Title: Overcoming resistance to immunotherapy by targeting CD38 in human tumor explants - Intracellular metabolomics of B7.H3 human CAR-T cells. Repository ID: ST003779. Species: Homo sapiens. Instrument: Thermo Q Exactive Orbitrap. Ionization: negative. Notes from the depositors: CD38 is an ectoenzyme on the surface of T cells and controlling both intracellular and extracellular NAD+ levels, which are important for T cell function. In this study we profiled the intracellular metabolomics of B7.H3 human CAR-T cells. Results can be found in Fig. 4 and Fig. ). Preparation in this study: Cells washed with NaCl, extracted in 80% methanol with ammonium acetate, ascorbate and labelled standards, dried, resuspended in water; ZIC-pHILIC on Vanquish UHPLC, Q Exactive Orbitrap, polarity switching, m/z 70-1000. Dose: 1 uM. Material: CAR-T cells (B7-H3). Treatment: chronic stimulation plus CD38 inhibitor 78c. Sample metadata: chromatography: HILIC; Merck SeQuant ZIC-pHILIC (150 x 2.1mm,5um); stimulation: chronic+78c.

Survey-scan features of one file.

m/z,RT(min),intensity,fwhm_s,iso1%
135.945,14.60,8.7e5,28,-
276.931,14.62,5.3e5,271,-
196.976,14.62,4.3e5,12,-
196.903,14.72,5.4e5,55,-
274.880,14.72,5.1e5,62,-
116.928,14.74,1.4e6,61,-
350.860,14.78,1.2e6,73,-
258.920,14.78,9.7e5,271,-
192.911,14.78,6.6e5,57,-
270.888,14.80,2.8e5,66,-
352.857,14.80,2.0e5,39,-
259.920,14.82,1.8e5,270,-
273.882,14.84,1.3e6,68,-
100.985,14.84,8.0e5,7,-
299.004,14.84,3.9e5,18,14
351.860,14.84,3.3e5,61,-
280.902,14.84,2.2e5,265,-
149.009,14.86,8.4e5,11,5
428.837,14.86,3.1e5,56,29
164.984,14.86,2.3e5,277,-
118.998,14.92,1.9e5,12,-
94.993,14.94,2.9e5,48,-
320.895,14.96,4.0e5,262,-
134.973,14.98,1.8e5,262,-
236.105,15.02,1.7e5,266,-
95.980,15.04,8.8e5,51,-
96.977,15.04,5.9e5,28,-
112.937,15.04,5.4e5,12,-
94.993,15.06,2.9e5,13,-
239.140,15.06,1.8e5,205,-
331.030,15.18,2.1e5,18,-
257.030,15.18,1.7e5,14,-
100.985,15.20,8.2e5,29,-
299.062,15.20,2.4e5,23,-
149.027,15.20,1.7e5,17,-
241.964,15.28,1.8e5,326,-
335.902,15.30,2.2e5,263,-
170.997,15.32,3.7e5,189,-
310.902,15.34,5.2e5,193,-
414.875,15.36,2.9e5,95,-
370.869,15.36,2.4e5,169,-
474.842,15.38,3.4e5,89,35
238.891,15.42,1.5e6,19,-
336.898,15.42,8.3e5,262,26
158.925,15.42,1.8e5,18,-
484.879,15.44,5.4e5,142,-
260.873,15.44,3.9e5,17,-
396.865,15.44,3.3e5,129,-
282.855,15.44,1.9e5,17,-
406.902,15.48,1.2e6,146,21
137.940,15.48,4.8e5,130,-
94.993,15.64,3.6e5,35,-
95.980,15.76,8.1e5,28,-
94.993,15.88,3.7e5,7,-
135.945,15.94,1.2e6,115,-
210.931,15.94,1.8e5,174,-
562.857,15.96,2.0e5,111,-
96.977,15.98,5.7e5,46,-
220.936,16.18,2.8e5,262,-
94.993,16.28,3.7e5,7,-
286.911,16.32,2.0e5,168,-
237.124,16.34,7.0e5,268,-
208.934,16.48,3.9e5,173,-
328.925,16.50,5.6e5,152,-
411.089,16.50,2.8e5,166,23
154.959,16.50,2.1e5,133,-
94.993,16.52,4.1e5,19,-
172.970,16.52,3.2e5,161,-
204.913,16.52,1.8e5,255,-
250.947,16.56,3.7e5,149,-
162.960,16.58,7.9e5,141,-
228.931,16.58,5.4e5,140,-
314.886,16.58,2.7e5,141,15
244.905,16.58,2.1e5,143,-
188.939,16.58,1.9e5,143,-
83.025,16.64,4.4e5,5,-
109.040,16.64,2.3e5,6,-
111.020,16.64,1.7e5,7,-
76.970,16.68,1.2e6,6,-
208.934,16.68,7.5e5,4,-
129.019,16.68,3.0e5,4,-
210.931,16.68,2.8e5,4,-
147.030,16.68,2.5e5,6,-
235.953,16.68,2.5e5,5,-
100.985,16.70,1.2e6,83,-
191.019,16.70,9.1e5,5,9
350.860,16.70,4.1e5,5,-
310.901,16.70,3.6e5,5,-
273.882,16.70,3.4e5,5,-
484.879,16.70,2.7e5,7,-
286.911,16.70,2.4e5,4,-
188.939,16.70,1.8e5,6,-
313.930,16.70,1.8e5,5,-
313.003,16.70,1.8e5,7,-
83.025,16.80,2.5e5,5,-
272.883,16.84,1.3e6,14,-
293.175,16.84,1.1e6,57,-
191.019,16.84,6.8e5,22,8
237.124,16.84,6.3e5,47,-
195.905,16.84,5.8e5,23,-
258.920,16.84,5.6e5,13,-
406.902,16.84,5.2e5,13,21
328.925,16.84,4.3e5,31,-
276.931,16.84,3.4e5,46,-
310.901,16.84,3.3e5,40,-
350.860,16.84,2.9e5,13,-
273.882,16.84,2.7e5,14,-
137.940,16.84,2.4e5,14,-
411.089,16.84,2.1e5,13,-
147.030,16.84,2.0e5,41,-
115.076,16.84,1.9e5,55,-
198.954,16.86,9.0e5,51,-
197.958,16.86,2.3e5,51,-
192.911,16.86,1.8e5,30,-
165.040,16.86,1.7e5,53,-
135.945,16.88,6.1e5,16,-
116.928,16.88,5.9e5,47,-
208.934,16.88,4.3e5,29,-
298.913,16.88,3.9e5,31,-
336.898,16.88,3.3e5,13,-
170.997,16.88,2.7e5,30,-
94.993,16.90,4.5e5,8,-
250.947,16.90,3.4e5,44,-
292.891,16.90,2.9e5,35,-
220.936,16.90,2.4e5,44,-
467.141,16.90,1.8e5,13,-
166.054,16.92,4.9e5,29,-
242.961,16.92,2.6e5,50,-
286.911,16.92,1.8e5,30,-
164.984,16.94,1.8e5,50,-
320.895,16.96,3.4e5,44,-
165.019,16.96,3.3e5,47,10
155.947,16.96,2.3e5,46,-
94.993,16.98,4.1e5,5,-
354.878,16.98,1.8e5,44,-
84.009,17.02,4.3e5,23,-
210.931,17.02,1.7e5,26,-
90.971,17.06,4.2e5,5,-
83.025,17.06,3.8e5,5,-
98.024,17.06,2.7e5,16,-
156.944,17.06,2.4e5,23,-
100.004,17.06,2.2e5,5,-
111.020,17.06,2.2e5,6,-
99.020,17.06,2.0e5,5,-
96.009,17.06,1.8e5,5,-
314.885,17.12,2.4e5,43,-
95.980,17.18,1.3e6,30,-
235.953,17.18,2.9e5,22,-
129.019,17.18,2.7e5,48,-
94.978,17.18,2.1e5,6,-
94.993,17.28,4.6e5,13,-
313.930,17.28,3.7e5,40,-
172.970,17.28,3.6e5,53,-
174.954,17.34,5.7e5,46,-
233.924,17.34,3.1e5,46,-
239.140,17.34,2.0e5,51,-
234.921,17.34,1.7e5,46,-
173.957,17.36,7.3e5,47,-
76.970,17.38,1.2e6,61,-
95.980,17.38,1.2e6,23,-
96.977,17.38,8.4e5,53,-
96.970,17.38,7.1e5,11,-
138.987,17.38,3.9e5,5,-
75.009,17.38,2.6e5,62,-
116.959,17.40,2.0e5,51,-
154.959,17.44,2.3e5,46,-
166.054,17.46,4.7e5,28,-
254.918,17.48,2.0e5,44,-
376.860,17.48,1.8e5,31,20
140.978,17.52,4.0e5,19,-
416.841,17.52,2.5e5,17,-
169.098,17.54,2.0e5,55,-
281.150,17.54,1.9e5,51,16
163.072,17.60,3.0e5,17,-
408.854,17.62,2.1e5,7,-
163.112,17.62,2.0e5,61,-
640.780,17.62,1.7e5,6,-
852.716,17.65,1.9e5,6,-
803.071,17.65,1.8e5,5,-
130.087,17.65,1.7e5,54,-
204.913,17.67,2.9e5,62,-
825.059,17.67,2.3e5,5,-
178.933,17.67,2.2e5,15,-
686.779,17.67,2.1e5,5,-
162.951,17.71,8.0e5,22,-
478.856,17.71,1.7e5,12,-
124.001,17.75,1.5e6,7,-
944.358,17.75,2.6e5,10,89
109.040,17.75,2.5e5,9,-
314.917,17.75,2.2e5,6,-
144.978,17.75,2.1e5,7,-
211.952,17.75,1.9e5,8,-
85.029,17.75,1.7e5,9,-
294.919,17.77,6.0e5,12,-
82.974,17.77,3.8e5,7,-
230.947,17.77,1.9e5,9,-
150.962,17.81,2.6e5,25,-
190.943,17.83,6.9e5,16,-
100.989,17.83,4.1e5,12,-
204.970,17.85,8.9e5,23,-
171.960,17.85,8.6e5,17,-
895.704,17.85,4.9e5,7,-
979.342,17.85,4.3e5,25,-
739.259,17.87,1.5e6,9,-
860.049,17.87,1.4e6,16,-
864.720,17.87,1.3e6,12,-
732.092,17.87,1.2e6,14,-
190.954,17.87,1.2e6,21,-
277.924,17.87,1.2e6,14,-
228.943,17.87,1.1e6,16,-
895.369,17.87,1.1e6,25,-
792.242,17.87,9.4e5,13,-
256.926,17.87,8.8e5,21,-
343.896,17.87,8.4e5,10,-
296.918,17.87,7.9e5,15,-
156.955,17.87,7.6e5,17,-
237.931,17.87,6.1e5,18,-
82.975,17.87,5.9e5,6,-
661.449,17.87,5.9e5,9,-
389.876,17.87,5.6e5,13,-
100.001,17.87,5.5e5,13,-
754.419,17.87,5.4e5,13,-
91.639,17.87,5.2e5,16,-
270.942,17.87,4.2e5,23,-
732.762,17.87,3.8e5,8,-
655.289,17.87,3.6e5,13,-
84.990,17.87,3.2e5,24,-
70.312,17.87,3.2e5,6,-
838.394,17.87,3.2e5,5,-
82.087,17.87,3.1e5,13,-
185.976,17.87,3.1e5,20,-
76.200,17.87,3.0e5,15,-
70.311,17.87,3.0e5,13,-
183.983,17.87,2.8e5,12,-
416.899,17.87,2.7e5,17,-
91.739,17.87,2.5e5,21,-
83.725,17.87,1.9e5,23,-
754.085,17.89,1.3e6,16,-
696.774,17.89,1.3e6,9,-
838.059,17.89,1.2e6,9,-
767.415,17.89,1.2e6,13,-
295.404,17.89,1.0e6,21,-
580.311,17.89,8.8e5,10,71
362.891,17.89,7.5e5,13,-
878.211,17.89,7.5e5,9,58
825.228,17.89,6.9e5,13,-
356.903,17.89,6.4e5,16,-
188.956,17.89,6.4e5,22,-
84.009,17.89,5.6e5,53,-
825.060,17.89,5.3e5,10,-
803.071,17.89,5.3e5,13,-
91.637,17.89,4.8e5,12,-
315.401,17.89,4.8e5,13,-
790.075,17.89,4.6e5,12,-
376.906,17.89,4.6e5,12,-
79.864,17.89,4.4e5,12,-
984.174,17.89,3.9e5,13,-
73.977,17.89,3.4e5,13,-
103.411,17.89,3.4e5,16,-
417.861,17.89,3.4e5,17,-
354.892,17.89,3.2e5,13,-
100.219,17.89,2.4e5,20,-
82.085,17.89,2.3e5,13,-
134.973,17.91,1.4e6,12,-
873.381,17.91,1.0e6,16,-
866.720,17.91,5.8e5,12,-
335.397,17.91,5.6e5,13,-
860.383,17.91,5.5e5,21,-
951.191,17.91,5.1e5,10,-
79.865,17.91,4.3e5,12,-
683.776,17.91,4.0e5,12,-
254.928,17.91,3.6e5,16,-
387.878,17.91,3.3e5,20,-
286.890,17.91,3.2e5,21,-
103.413,17.91,3.1e5,17,-
76.198,17.91,2.8e5,10,-
378.902,17.91,2.6e5,7,-
331.893,17.91,2.5e5,16,-
392.854,17.91,2.1e5,9,-
240.949,17.91,1.9e5,8,-
719.264,17.92,1.5e6,13,90
983.673,17.92,1.3e6,14,-
772.248,17.92,1.1e6,10,80
378.885,17.92,6.8e5,18,-
454.351,17.92,6.6e5,9,40
898.207,17.92,6.0e5,13,63
749.765,17.92,5.7e5,9,-
692.783,17.92,5.7e5,14,-
402.883,17.92,5.3e5,10,-
732.427,17.92,4.7e5,8,-
208.953,17.92,4.1e5,10,-
838.728,17.92,4.1e5,8,-
527.328,17.92,3.7e5,10,-
73.978,17.92,3.6e5,12,-
180.970,17.92,3.0e5,9,-
754.753,17.92,2.9e5,17,-
646.787,17.92,2.9e5,9,-
386.880,17.92,2.6e5,14,-
666.280,17.94,1.6e6,13,77
270.928,17.94,1.4e6,14,-
189.942,17.94,1.4e6,18,-
162.967,17.94,1.4e6,25,-
560.315,17.94,1.1e6,13,75
739.761,17.94,9.2e5,9,-
944.023,17.94,8.4e5,23,-
845.226,17.94,7.3e5,12,74
590.813,17.94,6.8e5,9,-
400.889,17.94,5.9e5,14,-
334.912,17.94,5.8e5,16,-
124.971,17.94,5.6e5,25,-
384.875,17.94,5.5e5,15,-
82.975,17.94,5.3e5,6,-
813.737,17.94,4.8e5,10,-
420.863,17.94,4.7e5,10,-
601.804,17.94,4.7e5,17,-
373.884,17.94,4.4e5,12,-
310.934,17.94,4.0e5,23,-
412.885,17.94,3.4e5,16,-
919.700,17.94,3.4e5,7,-
142.982,17.94,3.0e5,13,-
162.944,17.94,3.0e5,10,-
817.399,17.94,2.8e5,12,-
229.024,17.94,2.7e5,20,-
162.965,17.96,1.2e6,15,-
548.827,17.96,6.6e5,13,-
303.908,17.96,6.4e5,10,-
931.192,17.96,5.6e5,13,-
873.714,17.96,5.1e5,14,-
102.990,17.96,4.5e5,23,-
697.106,17.96,4.3e5,10,-
789.741,17.96,4.1e5,16,-
449.860,17.96,3.9e5,13,-
266.928,17.96,3.8e5,17,-
468.854,17.96,3.7e5,13,-
180.926,17.96,3.6e5,18,-
909.036,17.96,3.6e5,9,-
163.015,17.96,3.5e5,20,-
334.922,17.96,3.3e5,13,-
162.971,17.96,3.0e5,18,-
81.015,17.96,2.1e5,6,-
162.905,17.96,2.0e5,5,-
134.973,17.98,1.2e6,7,-
228.943,17.98,9.4e5,10,-
707.771,17.98,7.8e5,13,-
306.921,17.98,4.3e5,21,-
643.797,17.98,3.9e5,10,-
168.961,17.98,3.6e5,21,-
352.861,17.98,2.7e5,18,-
162.982,17.98,2.1e5,5,-
141.981,17.98,2.1e5,9,-
966.014,18.00,5.7e5,20,-
719.096,18.00,3.4e5,16,-
100.982,18.00,3.1e5,7,-
767.750,18.00,3.1e5,16,-
951.692,18.00,3.1e5,21,-
82.975,18.02,5.1e5,3,-
372.893,18.02,3.6e5,18,-
145.979,18.02,2.9e5,27,-
100.989,18.10,2.9e5,10,-
134.985,18.12,1.7e5,14,-
779.732,18.14,5.5e5,7,20
852.712,18.14,3.8e5,6,-
200.957,18.14,3.7e5,39,-
900.695,18.14,3.2e5,5,-
313.917,18.14,3.0e5,3,-
832.713,18.14,3.0e5,7,-
958.677,18.14,2.2e5,6,-
830.051,18.14,2.2e5,6,-
724.086,18.14,2.1e5,8,-
808.060,18.14,2.0e5,7,-
240.949,18.14,1.8e5,8,-
936.014,18.14,1.8e5,5,-
865.373,18.14,1.7e5,6,-
116.959,18.16,1.5e6,5,-
355.872,18.16,1.1e6,9,-
746.744,18.16,7.2e5,6,-
673.767,18.16,6.7e5,8,17
620.784,18.16,6.7e5,7,17
693.763,18.16,6.6e5,7,22
726.749,18.16,6.3e5,8,14
640.780,18.16,5.5e5,8,24
799.728,18.16,3.8e5,7,44
885.696,18.16,3.4e5,5,-
587.797,18.16,2.6e5,8,-
843.383,18.16,2.4e5,5,-
688.765,18.16,2.0e5,5,-
905.692,18.16,1.8e5,7,-
794.730,18.16,1.8e5,7,-
456.834,18.17,1.6e6,10,7
375.868,18.17,9.3e5,9,11
284.898,18.17,5.4e5,13,-
946.667,18.17,3.7e5,8,-
461.836,18.17,2.7e5,7,-
870.699,18.17,2.3e5,5,-
860.699,18.17,2.3e5,5,-
938.676,18.17,1.7e5,9,-
408.854,18.19,1.2e6,9,16
522.805,18.19,1.0e6,9,7
628.771,18.19,1.0e6,8,18
840.702,18.19,7.4e5,8,11
